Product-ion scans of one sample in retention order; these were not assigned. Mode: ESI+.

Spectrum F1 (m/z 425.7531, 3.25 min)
89.0574; 705 | 133.0846; 999 | 177.1129; 565 | 188.1028; 214 | 232.1315; 227 | 298.1688; 270 | 406.2502; 224 | 415.2581; 245
417.2375; 579 | 417.7422; 234

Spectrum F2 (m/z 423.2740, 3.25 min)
89.0587; 367 | 133.0859; 999 | 177.1108; 408 | 243.1512; 171 | 254.1450; 192 | 265.1624; 157 | 406.2526; 426 | 414.7584; 254
415.2620; 259 | 417.2407; 607

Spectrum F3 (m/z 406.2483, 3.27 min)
89.0604; 406 | 133.0841; 974 | 177.1115; 999 | 221.1384; 172 | 265.1585; 314 | 313.1538; 218 | 327.1871; 189 | 362.2503; 264
368.2020; 247 | 406.2450; 343

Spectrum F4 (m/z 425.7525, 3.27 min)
89.0575; 999 | 133.0815; 679 | 146.0869; 432 | 177.1099; 800 | 188.1065; 447 | 254.1392; 916 | 331.1696; 458 | 353.2163; 601
417.2387; 973 | 417.2672; 481

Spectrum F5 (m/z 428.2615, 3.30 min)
89.0580; 548 | 90.0590; 155 | 102.0667; 136 | 124.0790; 101 | 131.0711; 96 | 133.0850; 999 | 155.0972; 137 | 177.1094; 526
199.1217; 95 | 221.1376; 300

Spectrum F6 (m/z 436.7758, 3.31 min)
89.0573; 888 | 103.0370; 333 | 131.0676; 254 | 133.0850; 999 | 177.1111; 554 | 221.1364; 460 | 243.1532; 216 | 283.1721; 368
428.2637; 395 | 436.7700; 220

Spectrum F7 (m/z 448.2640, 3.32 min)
89.0566; 78 | 133.0842; 431 | 177.1104; 284 | 193.0485; 999 | 194.0518; 170 | 237.0773; 461 | 431.1892; 734 | 432.1953; 95
440.2539; 71 | 446.2173; 71

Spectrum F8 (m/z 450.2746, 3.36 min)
89.0582; 506 | 133.0840; 999 | 155.0997; 107 | 177.1089; 387 | 193.0470; 161 | 199.1251; 121 | 221.1365; 119 | 237.0717; 103
281.0985; 101 | 450.2702; 255

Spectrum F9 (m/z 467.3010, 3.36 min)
89.0580; 999 | 133.0853; 427 | 134.0880; 380 | 166.0910; 619 | 177.1115; 882 | 221.1386; 628 | 450.2679; 499 | 450.7728; 400
458.7905; 497 | 461.2618; 319

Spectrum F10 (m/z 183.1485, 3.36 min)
95.0826; 383 | 141.9191; 344 | 141.9593; 788 | 143.0864; 581 | 156.1392; 999 | 159.9647; 306 | 161.1000; 388 | 161.9683; 413
167.1038; 263 | 179.1135; 405

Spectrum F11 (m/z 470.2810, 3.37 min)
89.0566; 313 | 133.0834; 999 | 177.1100; 680 | 195.0820; 347 | 221.1419; 583 | 228.1210; 390 | 267.1180; 357 | 283.1743; 438
427.2857; 405 | 461.2730; 441

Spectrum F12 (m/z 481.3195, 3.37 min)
86.0984; 174 | 87.0390; 145 | 133.0836; 704 | 177.1093; 319 | 283.1924; 157 | 355.2269; 183 | 395.2291; 159 | 401.8934; 160
479.2479; 999 | 479.7384; 367

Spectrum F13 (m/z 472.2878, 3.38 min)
87.0413; 84 | 89.0568; 550 | 133.0844; 999 | 134.0862; 133 | 155.0973; 113 | 177.1089; 604 | 199.1223; 222 | 221.1344; 203
265.1674; 108 | 465.7749; 68

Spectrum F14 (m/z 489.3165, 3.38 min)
89.0578; 392 | 133.0841; 999 | 177.1104; 732 | 221.1354; 253 | 472.2849; 254 | 480.7996; 599 | 481.3015; 229 | 483.2783; 781
483.7784; 314 | 489.3118; 323

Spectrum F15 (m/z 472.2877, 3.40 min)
89.0583; 512 | 103.0349; 139 | 133.0845; 999 | 147.1007; 101 | 177.1098; 476 | 193.0504; 225 | 221.1394; 210 | 237.0667; 92
249.1667; 118 | 265.1601; 118

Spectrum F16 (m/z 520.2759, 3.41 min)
103.0557; 149 | 231.1696; 152 | 295.1768; 155 | 320.1086; 152 | 433.6869; 154 | 459.3146; 209 | 476.2268; 163 | 517.2800; 130
517.7909; 140 | 520.2745; 999

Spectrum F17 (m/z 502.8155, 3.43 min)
89.0577; 513 | 131.0671; 70 | 133.0836; 999 | 177.1110; 513 | 221.1346; 317 | 243.1501; 62 | 265.1612; 61 | 494.2939; 60
501.2528; 201 | 502.8124; 130

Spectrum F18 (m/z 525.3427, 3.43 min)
89.0628; 419 | 133.0830; 576 | 187.1047; 539 | 239.1524; 553 | 301.0249; 465 | 320.1937; 451 | 434.6873; 553 | 516.8331; 557
517.3300; 649 | 525.3445; 999

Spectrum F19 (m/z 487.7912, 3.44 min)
87.0408; 693 | 89.0573; 999 | 103.0362; 497 | 133.0845; 763 | 376.0901; 482 | 386.1787; 462 | 401.0782; 592 | 441.3451; 758
471.3151; 874 | 485.3053; 512

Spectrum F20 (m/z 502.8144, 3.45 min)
89.0583; 856 | 103.0359; 360 | 133.0840; 999 | 177.1093; 705 | 193.0462; 210 | 221.1371; 470 | 250.1425; 196 | 281.0969; 214
312.2155; 210 | 485.2787; 331

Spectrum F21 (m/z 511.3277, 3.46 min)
89.0602; 346 | 103.0364; 393 | 133.0825; 999 | 175.0887; 266 | 177.1104; 626 | 191.0885; 481 | 235.1115; 310 | 243.1503; 298
502.8096; 562 | 505.2880; 302

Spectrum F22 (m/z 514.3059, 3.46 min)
89.0572; 518 | 133.0847; 999 | 134.0854; 94 | 155.0974; 118 | 177.1104; 715 | 199.1263; 165 | 221.1368; 258 | 265.1625; 112
283.1694; 98 | 511.1737; 99

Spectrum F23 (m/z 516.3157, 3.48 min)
89.0579; 745 | 102.0670; 170 | 117.0898; 151 | 131.0686; 270 | 133.0853; 999 | 177.1103; 375 | 193.0495; 449 | 199.1243; 280
221.1362; 247 | 243.1476; 262

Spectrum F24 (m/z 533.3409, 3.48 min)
89.0582; 221 | 117.0908; 198 | 133.0847; 699 | 177.1119; 358 | 193.0478; 999 | 221.1372; 312 | 237.0761; 450 | 515.3421; 405
519.2429; 788 | 524.8278; 297

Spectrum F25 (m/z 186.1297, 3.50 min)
89.0383; 150 | 95.0839; 123 | 127.0924; 264 | 130.1234; 133 | 140.9913; 179 | 163.1111; 999 | 164.1098; 135 | 169.0831; 154
170.1128; 131 | 186.1288; 787

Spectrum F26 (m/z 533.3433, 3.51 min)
89.0588; 368 | 103.0391; 362 | 133.0878; 999 | 173.0854; 530 | 177.1093; 487 | 193.0453; 536 | 221.1395; 338 | 397.2450; 293
527.2922; 321 | 531.8213; 273

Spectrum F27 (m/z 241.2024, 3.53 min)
85.0797; 382 | 120.0446; 156 | 123.1145; 271 | 175.1462; 211 | 186.0497; 199 | 196.0821; 126 | 205.1141; 175 | 223.1640; 156
223.2040; 102 | 241.2049; 999

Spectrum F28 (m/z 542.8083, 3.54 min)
89.0566; 414 | 103.0349; 408 | 133.0847; 999 | 133.1494; 201 | 177.1101; 227 | 235.1143; 229 | 500.9901; 194 | 540.2928; 264
541.2063; 207 | 541.2457; 353

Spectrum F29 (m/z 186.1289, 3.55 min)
97.0997; 542 | 101.0555; 264 | 139.1111; 519 | 140.1068; 273 | 145.1053; 370 | 145.9261; 308 | 163.1143; 999 | 164.1186; 270
181.1302; 305 | 186.1271; 859

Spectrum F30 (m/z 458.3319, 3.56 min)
95.0839; 319 | 103.0745; 265 | 133.0862; 284 | 139.0708; 230 | 145.0877; 230 | 212.1238; 265 | 441.3037; 999 | 444.3021; 244
456.3184; 281 | 458.3287; 905

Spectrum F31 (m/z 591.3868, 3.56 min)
89.0562; 268 | 90.0610; 201 | 132.0723; 182 | 133.0835; 999 | 177.1106; 848 | 243.1478; 288 | 254.1371; 204 | 287.1467; 169
589.3064; 239 | 591.3910; 260

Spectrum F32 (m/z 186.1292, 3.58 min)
75.0261; 213 | 127.0719; 220 | 127.0964; 199 | 144.0862; 170 | 144.9871; 115 | 145.0981; 360 | 146.1150; 170 | 156.8406; 183
163.1124; 999 | 186.1257; 884

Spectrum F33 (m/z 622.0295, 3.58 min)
89.0511; 99 | 133.0822; 105 | 193.0479; 709 | 237.0717; 286 | 393.9721; 88 | 603.3934; 149 | 607.2959; 166 | 618.8294; 126
620.4094; 285 | 622.0321; 999

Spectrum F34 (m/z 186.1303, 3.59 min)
103.0511; 41 | 127.0711; 153 | 133.0887; 127 | 145.1063; 142 | 163.1156; 781 | 164.1178; 382 | 164.9734; 28 | 165.1111; 153
186.1290; 999

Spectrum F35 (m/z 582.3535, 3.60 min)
89.0576; 999 | 103.0383; 258 | 118.0607; 285 | 133.0837; 886 | 177.1002; 243 | 177.1142; 266 | 282.1911; 240 | 303.1780; 298
384.2386; 319 | 441.8572; 308

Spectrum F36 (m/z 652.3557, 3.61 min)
178.1133; 373 | 193.0407; 218 | 193.0623; 210 | 203.1048; 199 | 238.1582; 197 | 557.2332; 207 | 566.6023; 226 | 623.3268; 324
649.4079; 222 | 652.3480; 999

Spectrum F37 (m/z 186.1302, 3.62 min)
99.0626; 143 | 115.0682; 186 | 118.9320; 132 | 130.1232; 178 | 143.0874; 147 | 145.1060; 240 | 147.0799; 132 | 163.1117; 999
181.1238; 145 | 186.1309; 755

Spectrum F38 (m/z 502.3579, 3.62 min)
89.0555; 409 | 115.0709; 246 | 117.0897; 265 | 147.0972; 350 | 161.1154; 265 | 249.1672; 324 | 263.1810; 242 | 485.3308; 592
486.3356; 331 | 502.3589; 999

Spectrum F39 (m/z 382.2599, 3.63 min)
94.0644; 370 | 111.0783; 297 | 191.0851; 272 | 202.1369; 325 | 219.1205; 265 | 243.1496; 325 | 262.8466; 339 | 346.2310; 632
364.2444; 999 | 382.2553; 622

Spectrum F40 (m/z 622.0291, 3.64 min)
131.0697; 81 | 133.0829; 199 | 147.0990; 70 | 177.1112; 84 | 269.9947; 59 | 281.1021; 79 | 357.2014; 70 | 387.1259; 61
540.0118; 68 | 622.0266; 999

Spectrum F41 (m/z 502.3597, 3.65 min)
104.0761; 397 | 133.0914; 455 | 149.9712; 357 | 207.1109; 350 | 215.1307; 377 | 224.1230; 360 | 446.2265; 397 | 485.3286; 999
486.3354; 944 | 488.9464; 442

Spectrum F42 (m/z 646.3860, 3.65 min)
89.0580; 579 | 133.0841; 901 | 177.1092; 999 | 199.1247; 408 | 626.3740; 280 | 635.3681; 256 | 637.3636; 238 | 643.8970; 420
644.4103; 426 | 646.3812; 431

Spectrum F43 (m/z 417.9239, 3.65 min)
90.0661; 140 | 133.0851; 999 | 172.0727; 143 | 177.1150; 235 | 217.1570; 144 | 235.1275; 141 | 284.6882; 147 | 301.1791; 150
336.1822; 144 | 382.1772; 185

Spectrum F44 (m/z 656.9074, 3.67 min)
89.0597; 383 | 117.0890; 367 | 133.0837; 972 | 177.1106; 844 | 221.1389; 365 | 287.1880; 225 | 309.1903; 333 | 353.2158; 428
655.3401; 999 | 656.9037; 344

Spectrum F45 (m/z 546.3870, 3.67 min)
89.0562; 366 | 133.0854; 470 | 147.1004; 437 | 177.1028; 303 | 263.1835; 393 | 289.0790; 281 | 528.3191; 284 | 529.3595; 966
544.3472; 281 | 546.3846; 999

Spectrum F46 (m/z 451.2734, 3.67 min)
89.0575; 359 | 131.0722; 115 | 133.0843; 434 | 144.0775; 160 | 177.1110; 999 | 221.1373; 241 | 230.1540; 184 | 265.1609; 179
439.9212; 139 | 451.2782; 160

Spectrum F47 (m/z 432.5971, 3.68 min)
89.0599; 656 | 93.0675; 267 | 124.0758; 283 | 133.0840; 999 | 173.1084; 248 | 177.1073; 444 | 221.1391; 259 | 228.1190; 667
256.1084; 261 | 293.2119; 381

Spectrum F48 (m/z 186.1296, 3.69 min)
93.0688; 138 | 127.0954; 318 | 139.9891; 101 | 143.9615; 163 | 145.1006; 436 | 161.0952; 85 | 163.1135; 999 | 164.1068; 116
181.1085; 81 | 186.1289; 827

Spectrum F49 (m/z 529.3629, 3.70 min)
89.0580; 971 | 129.0550; 999 | 189.0946; 736 | 189.1137; 694 | 191.1242; 694 | 205.1397; 708 | 237.1414; 680 | 325.1672; 742
376.6828; 971 | 406.7408; 659

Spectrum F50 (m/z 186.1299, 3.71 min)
127.0892; 188 | 143.9888; 82 | 145.1002; 389 | 146.1085; 131 | 163.1123; 999 | 163.1405; 135 | 164.1195; 130 | 179.9776; 105
181.1214; 196 | 186.1290; 728

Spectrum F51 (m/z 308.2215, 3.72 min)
169.1003; 60 | 171.1162; 50 | 175.1305; 65 | 179.1300; 50 | 187.1450; 53 | 262.2195; 88 | 273.1081; 69 | 290.2148; 328
291.1578; 76 | 308.2221; 999

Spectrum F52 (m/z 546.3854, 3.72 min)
87.0427; 230 | 89.0573; 389 | 133.0853; 369 | 204.0863; 289 | 204.1215; 208 | 239.1186; 233 | 411.9395; 203 | 512.2160; 224
529.3511; 606 | 546.3857; 999

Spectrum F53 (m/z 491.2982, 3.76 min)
89.0569; 585 | 102.0647; 194 | 111.0723; 84 | 117.0870; 105 | 133.0832; 999 | 175.0921; 99 | 177.1089; 615 | 221.1376; 298
243.1554; 85 | 309.1877; 99

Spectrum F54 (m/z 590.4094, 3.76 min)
87.0415; 160 | 103.0719; 229 | 133.0843; 220 | 227.0945; 148 | 265.1665; 148 | 301.1799; 164 | 504.7586; 143 | 573.3873; 241
588.3949; 148 | 590.4044; 999

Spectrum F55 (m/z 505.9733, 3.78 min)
87.0419; 167 | 89.0582; 747 | 124.0763; 114 | 133.0835; 999 | 155.0972; 222 | 168.1060; 156 | 177.1105; 592 | 199.1244; 391
221.1354; 442 | 243.1505; 185

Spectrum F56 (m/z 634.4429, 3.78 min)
89.0581; 580 | 101.0599; 565 | 181.1024; 701 | 239.1340; 560 | 614.3462; 656 | 631.7909; 651 | 631.9207; 963 | 632.0712; 999
632.2043; 701 | 632.4069; 661

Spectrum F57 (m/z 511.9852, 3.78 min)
89.0585; 735 | 133.0835; 999 | 155.0975; 212 | 177.1095; 683 | 188.1024; 169 | 215.1274; 202 | 221.1380; 208 | 243.1514; 102
303.1793; 109 | 353.2162; 146

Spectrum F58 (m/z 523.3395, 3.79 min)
89.0575; 546 | 133.0866; 909 | 177.1097; 999 | 178.1124; 177 | 199.1235; 228 | 221.1439; 196 | 265.1621; 143 | 353.2183; 162
397.2410; 202 | 437.2313; 139

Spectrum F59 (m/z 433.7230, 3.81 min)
87.0412; 177 | 115.0829; 165 | 193.0481; 999 | 228.1202; 355 | 237.0714; 484 | 285.1837; 198 | 317.1969; 175 | 320.1772; 162
393.2036; 159 | 431.2348; 160

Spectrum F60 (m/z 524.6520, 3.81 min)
89.0585; 570 | 102.0656; 191 | 124.0809; 270 | 133.0838; 999 | 161.1154; 207 | 177.1100; 818 | 177.1335; 184 | 221.1374; 260
228.1154; 160 | 310.1949; 188

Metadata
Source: Homo sapiens
Mass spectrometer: maXis
Preparation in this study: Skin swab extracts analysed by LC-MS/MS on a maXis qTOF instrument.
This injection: material: skin swab extract
Data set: skin swabs
MassIVE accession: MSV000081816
